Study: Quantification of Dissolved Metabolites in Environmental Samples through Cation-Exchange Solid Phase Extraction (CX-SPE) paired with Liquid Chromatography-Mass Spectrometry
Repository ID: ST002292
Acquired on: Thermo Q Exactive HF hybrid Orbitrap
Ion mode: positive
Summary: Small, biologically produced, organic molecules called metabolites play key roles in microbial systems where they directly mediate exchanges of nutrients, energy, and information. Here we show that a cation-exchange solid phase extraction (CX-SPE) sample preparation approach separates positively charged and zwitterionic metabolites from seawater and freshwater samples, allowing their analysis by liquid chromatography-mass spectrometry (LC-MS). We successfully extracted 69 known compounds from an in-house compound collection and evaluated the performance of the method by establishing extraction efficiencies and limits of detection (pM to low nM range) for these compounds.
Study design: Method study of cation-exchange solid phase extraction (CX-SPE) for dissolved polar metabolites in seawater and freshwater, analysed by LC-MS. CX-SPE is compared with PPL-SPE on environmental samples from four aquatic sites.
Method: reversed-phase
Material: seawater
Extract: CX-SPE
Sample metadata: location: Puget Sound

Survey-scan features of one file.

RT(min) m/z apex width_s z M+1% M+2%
2.18 223.097 7.3e4 47 - - -
2.20 203.139 8.8e4 3 - - -
2.22 169.086 1.4e5 7 - - -
2.22 207.150 8.8e4 4 - - -
2.23 159.149 1.5e5 4 - - -
2.23 249.158 7.4e4 4 - - -
2.24 110.522 1.3e5 4 - - -
2.25 171.102 1.8e5 2 - - -
2.25 238.180 8.6e4 4 - - -
2.26 162.059 7.2e4 4 - - -
2.26 222.076 7.4e4 11 - - -
2.27 127.112 2.2e5 4 - - -
2.27 126.092 1.0e5 6 - - -
2.27 252.046 6.7e4 55 - - -
2.28 110.061 2.1e5 7 - - -
2.28 110.522 1.2e5 7 - - -
2.28 168.066 8.1e4 8 - - -
2.29 156.102 1.2e5 5 - - -
2.30 174.113 1.1e5 4 - - -
2.31 171.102 2.5e5 3 - - -
2.32 245.186 1.8e5 6 - - -
2.33 171.102 3.4e5 2 1 11 -
2.33 99.014 8.5e4 17 - - -
2.34 174.055 2.9e5 4 1 13 -
2.34 406.042 1.1e5 4 1 28 -
2.35 255.944 1.8e5 207 - - -
2.36 237.075 7.7e4 118 - - -
2.36 197.097 1.6e5 4 - - -
2.36 133.029 7.7e4 6 - - -
2.37 151.092 2.0e5 4 1 15 -
2.38 127.022 1.0e5 4 - - -
2.38 298.042 9.3e4 130 - - -
2.40 160.133 1.3e5 3 - - -
2.40 142.123 2.0e5 4 - - -
2.40 127.112 1.3e5 5 - - -
2.41 168.102 6.6e4 5 - - -
2.43 124.076 3.8e5 5 - - -
2.45 166.050 9.0e4 7 - - -
2.45 265.155 8.4e4 5 - - -
2.45 182.118 8.4e4 5 - - -
2.48 143.118 7.1e4 5 - - -
2.48 184.133 1.5e5 5 - - -
2.48 99.014 8.9e4 9 - - -
2.48 208.133 8.0e4 6 - - -
2.49 217.107 8.8e4 4 - - -
2.50 124.040 1.4e5 6 - - -
2.51 127.076 3.7e5 6 - - -
2.52 110.522 1.2e5 6 - - -
2.52 99.014 7.6e4 2 - - -
2.53 170.118 8.4e4 5 - - -
2.54 187.144 1.5e5 4 - - -
2.54 130.967 1.0e5 32 - - -
2.55 135.044 1.6e5 9 - - -
2.55 110.522 1.3e5 9 - - -
2.56 245.186 1.8e5 6 - - -
2.58 188.564 1.8e5 5 - - -
2.58 390.080 1.0e5 5 1 20 -
2.58 367.064 6.6e4 5 - - -
2.59 167.056 1.6e5 4 - - -
2.59 349.053 1.5e5 5 1 19 -
2.59 149.045 1.3e5 4 - - -
2.60 190.072 7.7e4 4 - - -
2.60 225.087 1.2e5 5 - - -
2.61 99.014 8.2e4 10 - - -
2.63 129.091 2.2e5 13 - - -
2.63 151.076 9.0e4 7 - - -
2.63 174.113 7.0e4 5 - - -
2.64 127.022 3.0e5 4 - - -
2.64 188.564 2.0e5 14 - - -
2.64 145.134 1.5e5 5 - - -
2.64 174.055 6.5e4 4 - - -
2.65 123.117 2.0e5 5 - - -
2.65 204.123 8.0e4 5 - - -
2.65 102.533 6.5e4 7 - - -
2.66 139.112 1.2e5 9 - - -
2.66 121.102 7.6e4 10 - - -
2.68 208.191 9.7e4 10 - - -
2.69 172.133 1.8e5 6 - - -
2.70 155.107 2.1e5 6 1 13 -
2.70 211.144 8.7e4 5 - - -
2.70 180.102 1.5e5 5 - - -
2.73 184.133 2.8e5 5 1 14 -
2.73 110.522 1.2e5 3 - - -
2.74 229.191 9.1e4 4 - - -
2.75 169.086 3.3e5 6 - - -
2.75 109.065 2.9e5 4 - - -
2.75 214.144 9.6e4 4 - - -
2.75 123.081 1.2e5 5 - - -
2.75 186.113 9.3e4 5 - - -
2.77 232.155 1.2e5 6 - - -
2.78 130.123 9.4e4 8 - - -
2.79 139.039 6.8e4 5 - - -
2.80 110.522 1.2e5 5 - - -
2.81 371.228 4.1e5 5 1 19 -
2.81 409.184 1.2e5 6 1 20 -
2.82 226.090 1.4e5 6 - - -
2.82 162.055 1.3e5 4 - - -
2.83 127.076 3.6e5 11 1 9 -
2.83 158.097 9.2e4 8 - - -
2.85 97.515 9.4e4 150 - - -
2.85 232.929 7.9e4 126 - - -
2.85 175.050 6.6e4 23 - - -
2.86 99.014 8.2e4 5 - - -
2.87 171.102 1.6e5 13 - - -
2.87 152.036 7.0e4 46 - - -
2.87 147.990 6.7e4 137 - - -
2.89 402.234 2.2e5 5 1 21 -
2.90 153.091 2.1e5 9 - - -
2.91 177.055 2.0e5 111 - - -
2.91 110.522 1.2e5 4 - - -
2.92 188.564 2.1e5 7 - - -
2.92 99.014 8.1e4 6 - - -
2.94 136.040 1.4e5 4 - - -
2.94 147.055 1.3e5 5 - - -
2.94 169.123 1.2e5 9 - - -
2.95 111.081 4.5e5 15 1 10 -
2.95 145.122 3.8e5 5 - - -
2.95 121.557 2.7e5 2 - - -
2.95 228.098 1.4e5 4 - - -
2.95 233.097 1.0e5 5 - - -
2.95 224.167 8.9e4 4 - - -
2.95 447.348 6.6e4 13 - - -
2.96 263.058 1.8e5 4 - - -
2.96 145.017 1.1e5 4 - - -
2.96 131.064 1.0e5 4 - - -
2.96 202.016 9.8e4 2 - - -
2.96 191.023 9.3e4 7 - - -
2.96 222.693 7.9e4 11 - - -
2.96 262.238 7.9e4 6 - - -
2.96 237.057 7.3e4 4 - - -
2.96 201.089 2.6e5 4 1 12 -
2.96 347.241 2.3e5 3 1 18 -
2.96 119.054 2.2e5 4 - - -
2.96 110.522 1.4e5 4 - - -
2.97 252.198 4.5e5 4 1 13 -
2.97 101.097 4.3e5 4 1 10 -
2.97 186.044 2.6e5 4 - - -
2.97 229.122 2.1e5 3 - - -
2.97 262.050 1.5e5 5 - - -
2.97 288.112 9.6e4 4 - - -
2.97 396.313 7.8e4 3 - - -
2.97 228.126 6.6e4 4 - - -
2.97 142.123 2.1e5 4 - - -
2.97 207.585 1.4e5 5 - - -
2.97 142.572 1.3e5 4 - - -
2.97 91.028 1.2e5 131 - - -
2.97 316.053 1.2e5 118 - - -
2.97 130.087 1.1e5 5 - - -
2.97 130.967 1.1e5 64 - - -
2.97 204.055 1.0e5 3 - - -
2.97 149.035 9.9e4 265 - - -
2.97 296.205 8.9e4 4 - - -
2.97 231.108 7.9e4 4 - - -
2.97 210.195 7.1e4 5 - - -
2.98 251.202 1.0e5 5 - - -
2.98 236.222 7.9e4 5 - - -
2.98 211.144 2.8e5 4 1 10 -
2.98 222.694 9.2e4 7 - - -
2.98 183.989 6.8e4 29 - - -
2.99 197.097 7.8e4 2 - - -
3.00 167.549 1.9e5 15 - - -
3.00 151.091 8.8e4 2 - - -
3.00 162.092 8.2e4 5 - - -
3.00 154.050 7.3e4 5 - - -
3.01 188.564 2.2e5 7 - - -
3.02 110.522 1.1e5 3 - - -
3.02 216.096 2.9e5 85 - - -
3.03 99.014 8.5e4 6 - - -
3.03 135.117 8.5e4 6 - - -
3.04 151.092 1.7e5 4 - - -
3.04 151.076 9.6e4 5 - - -
3.04 170.081 9.2e4 6 - - -
3.04 197.097 1.7e5 5 1 14 -
3.05 153.128 9.0e4 5 - - -
3.05 174.149 7.7e4 5 - - -
3.05 137.133 9.5e4 4 - - -
3.05 158.549 6.9e4 4 - - -
3.06 101.060 2.0e5 4 - - -
3.06 129.055 1.9e5 4 - - -
3.06 218.073 7.9e4 5 - - -
3.06 147.102 7.0e4 5 - - -
3.08 208.133 1.3e5 5 - - -
3.08 147.055 7.5e4 6 - - -
3.09 186.149 1.3e5 5 - - -
3.09 252.217 1.3e5 10 - - -
3.10 141.091 2.1e5 8 - - -
3.10 229.141 1.4e5 7 - - -
3.10 207.159 1.4e5 10 - - -
3.10 181.084 1.0e5 5 - - -
3.10 95.086 4.6e5 5 - - -
3.12 183.102 6.9e4 5 - - -
3.12 143.107 3.1e5 6 1 9 -
3.12 232.154 9.5e4 9 - - -
3.13 125.096 1.9e5 6 - - -
3.14 192.066 1.2e5 4 - - -
3.14 174.055 6.6e4 4 - - -
3.16 134.060 2.5e5 4 - - -
3.16 244.101 1.8e5 4 1 14 -
3.16 99.014 8.9e4 4 - - -
3.16 260.151 1.2e5 48 - - -
